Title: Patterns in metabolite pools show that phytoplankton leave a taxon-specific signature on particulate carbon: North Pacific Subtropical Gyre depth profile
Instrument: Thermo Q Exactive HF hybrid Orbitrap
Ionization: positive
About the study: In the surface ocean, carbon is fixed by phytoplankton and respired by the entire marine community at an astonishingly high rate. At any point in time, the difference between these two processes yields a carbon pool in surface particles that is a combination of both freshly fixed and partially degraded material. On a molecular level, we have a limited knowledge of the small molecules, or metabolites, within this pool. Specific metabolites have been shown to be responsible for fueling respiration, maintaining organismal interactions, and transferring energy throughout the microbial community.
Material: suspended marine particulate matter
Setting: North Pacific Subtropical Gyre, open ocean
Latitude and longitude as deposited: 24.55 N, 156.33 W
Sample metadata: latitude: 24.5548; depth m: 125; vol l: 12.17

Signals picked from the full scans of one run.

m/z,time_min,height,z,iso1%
232.061,0.93,8.3e4,-,-
169.036,0.93,8.2e4,-,-
226.992,0.93,5.0e4,-,-
243.001,0.93,4.3e4,-,-
165.051,0.93,4.2e4,-,-
270.965,0.94,1.3e5,-,-
186.149,0.94,1.1e5,-,-
246.060,0.94,8.8e4,-,-
272.962,0.94,7.3e4,-,-
219.134,0.94,6.6e4,-,-
130.024,0.94,6.0e4,-,-
133.086,0.94,5.6e4,-,-
156.014,0.94,4.8e4,-,-
267.014,0.94,4.6e4,-,-
277.099,0.94,4.5e4,-,-
148.061,0.94,4.5e4,-,-
104.908,0.94,4.0e4,-,-
198.149,0.94,1.8e5,-,-
260.936,0.94,1.3e5,-,-
212.023,0.94,8.9e4,-,-
214.057,0.94,8.7e4,-,-
177.014,0.94,8.7e4,-,-
154.036,0.94,7.8e4,-,-
180.575,0.94,7.6e4,-,-
125.045,0.94,7.6e4,-,-
229.069,0.94,6.6e4,-,-
185.024,0.94,4.9e4,-,-
142.010,0.94,4.9e4,-,-
310.177,0.94,4.7e4,-,-
280.994,0.94,4.4e4,-,-
128.071,0.94,4.3e4,-,-
196.046,0.95,3.0e5,-,-
198.996,0.95,1.3e5,-,-
237.072,0.95,8.9e4,-,-
249.074,0.95,7.7e4,-,-
201.025,0.95,5.2e4,-,-
281.898,0.95,3.6e4,-,-
175.097,0.95,1.2e5,-,-
256.176,0.95,9.9e4,-,-
187.058,0.95,8.2e4,-,-
402.199,0.95,6.0e4,-,-
144.004,0.95,4.7e4,-,-
201.074,0.95,4.7e4,-,-
450.139,0.96,3.9e5,1,15
438.160,0.96,3.4e5,1,16
436.145,0.96,3.2e5,-,-
240.109,0.96,1.8e5,-,-
251.940,0.96,1.6e5,-,-
448.168,0.96,1.4e5,-,-
219.577,0.96,1.4e5,-,-
189.124,0.96,9.7e4,-,-
239.083,0.96,8.4e4,-,-
494.089,0.96,6.6e4,-,-
496.087,0.96,6.2e4,-,-
120.066,0.96,5.5e4,-,-
102.536,0.96,5.2e4,-,-
396.816,0.96,4.1e4,-,-
218.570,0.96,9.2e4,-,-
203.077,0.96,6.8e4,-,-
245.936,0.96,5.3e4,-,-
264.853,0.96,3.8e4,-,-
228.080,0.97,1.7e5,-,-
182.964,0.97,7.2e4,-,-
192.102,0.97,6.3e4,-,-
202.119,0.97,5.2e4,-,-
257.985,0.97,4.7e4,-,-
204.957,0.97,4.6e4,-,-
154.014,0.97,4.6e4,-,-
287.074,0.97,3.9e4,-,-
321.846,0.97,3.8e4,-,-
184.030,0.97,2.9e5,-,-
236.150,0.97,1.6e5,-,-
160.982,0.97,1.1e5,-,-
177.051,0.97,1.1e5,-,-
203.089,0.97,8.7e4,-,-
244.645,0.97,5.8e4,-,-
284.850,0.97,4.6e4,-,-
137.060,0.97,4.3e4,-,-
263.888,0.97,4.0e4,-,-
119.050,0.98,3.5e5,-,-
147.044,0.98,2.8e5,-,-
91.055,0.98,2.0e5,-,-
226.045,0.98,1.9e5,-,-
250.056,0.98,1.2e5,-,-
152.033,0.98,8.5e4,-,-
183.034,0.98,8.4e4,-,-
95.044,0.98,8.4e4,-,-
284.004,0.98,6.0e4,-,-
145.001,0.98,5.8e4,-,-
162.002,0.98,3.8e4,-,-
262.916,0.98,3.3e4,-,-
90.527,0.99,1.5e5,-,-
272.038,0.99,6.8e4,-,-
180.575,0.99,6.6e4,-,-
121.065,0.99,4.8e4,-,-
198.062,0.99,4.7e4,-,-
247.129,0.99,2.0e5,-,-
198.965,0.99,7.9e4,-,-
274.188,0.99,6.9e4,-,-
163.019,0.99,5.5e4,-,-
186.149,0.99,5.1e4,-,-
362.770,0.99,4.7e4,-,-
279.901,0.99,4.4e4,-,-
310.760,0.99,3.8e4,-,-
194.140,1.00,2.0e5,2,22
156.139,1.00,1.1e5,-,-
196.134,1.00,8.2e4,-,-
338.183,1.00,5.2e4,-,-
171.006,1.00,4.5e4,-,-
186.028,1.00,3.5e4,-,-
526.618,1.00,3.5e4,-,-
94.046,1.00,2.9e5,-,-
161.598,1.00,1.3e5,-,-
390.188,1.00,7.0e4,-,-
380.696,1.00,6.5e4,-,-
322.188,1.00,5.1e4,-,-
143.068,1.00,4.1e4,-,-
214.115,1.00,4.1e4,-,-
94.546,1.01,6.3e4,-,-
124.076,1.01,4.6e4,-,-
336.693,1.01,7.3e4,-,-
154.036,1.01,6.8e4,-,-
311.172,1.01,5.4e4,-,-
96.045,1.01,4.3e4,-,-
184.108,1.01,3.1e4,-,-
323.182,1.02,1.6e5,2,26
283.127,1.02,1.5e5,-,-
181.072,1.02,1.2e5,-,-
168.016,1.02,1.1e5,-,-
203.139,1.02,1.0e5,-,-
305.109,1.02,6.2e4,-,-
301.090,1.02,4.6e4,-,-
169.067,1.02,4.3e4,-,-
366.722,1.02,4.2e4,-,-
122.548,1.02,3.9e4,-,-
178.865,1.02,3.4e4,-,-
176.554,1.03,1.6e5,-,-
142.996,1.03,7.4e4,-,-
254.156,1.03,5.9e4,-,-
468.659,1.03,4.2e4,-,-
204.120,1.03,3.9e4,-,-
306.766,1.03,3.8e4,-,-
149.092,1.03,3.4e4,-,-
356.087,1.03,3.1e4,-,-
93.045,1.03,7.7e4,-,-
100.113,1.04,1.9e5,-,-
216.094,1.04,8.8e4,-,-
174.124,1.04,4.1e4,-,-
160.108,1.04,3.0e5,-,-
141.047,1.04,2.1e5,-,-
269.088,1.04,1.1e5,-,-
125.091,1.04,4.2e4,-,-
146.129,1.04,4.0e4,-,-
163.098,1.04,3.8e4,-,-
170.041,1.04,3.7e4,-,-
273.089,1.05,2.5e5,-,-
373.281,1.05,6.7e4,-,-
125.060,1.05,3.7e4,-,-
130.050,1.05,3.7e4,-,-
187.144,1.05,3.8e5,2,20
260.197,1.05,2.0e5,-,-
216.097,1.05,1.3e5,-,-
180.575,1.05,1.1e5,-,-
290.086,1.05,9.7e4,-,-
193.132,1.05,5.1e4,-,-
118.972,1.05,4.7e4,-,-
279.159,1.05,4.1e4,-,-
153.041,1.06,2.8e5,-,-
239.034,1.06,1.5e5,-,-
149.941,1.06,1.0e5,-,-
180.062,1.06,8.1e4,-,-
169.564,1.06,7.4e4,-,-
194.041,1.06,7.1e4,-,-
357.865,1.06,6.7e4,-,-
161.096,1.06,5.7e4,-,-
185.024,1.06,5.6e4,-,-
214.115,1.06,5.4e4,-,-
252.837,1.06,3.8e4,-,-
142.939,1.06,2.9e5,-,-
202.997,1.06,2.1e5,-,-
107.071,1.06,1.2e5,-,-
142.004,1.06,1.1e5,-,-
222.659,1.06,8.5e4,-,-
316.978,1.06,8.0e4,-,-
131.930,1.06,7.7e4,-,-
129.988,1.06,6.2e4,-,-
157.046,1.06,6.0e4,-,-
159.560,1.06,5.9e4,-,-
255.011,1.06,5.5e4,-,-
273.856,1.06,5.3e4,-,-
267.013,1.06,4.6e4,-,-
216.281,1.07,3.5e5,-,-
129.563,1.07,3.3e5,-,-
256.116,1.07,3.0e5,-,-
212.074,1.07,3.0e5,-,-
159.029,1.07,2.4e5,-,-
151.097,1.07,2.4e5,-,-
263.098,1.07,2.4e5,-,-
261.095,1.07,2.3e5,-,-
126.044,1.07,2.2e5,-,-
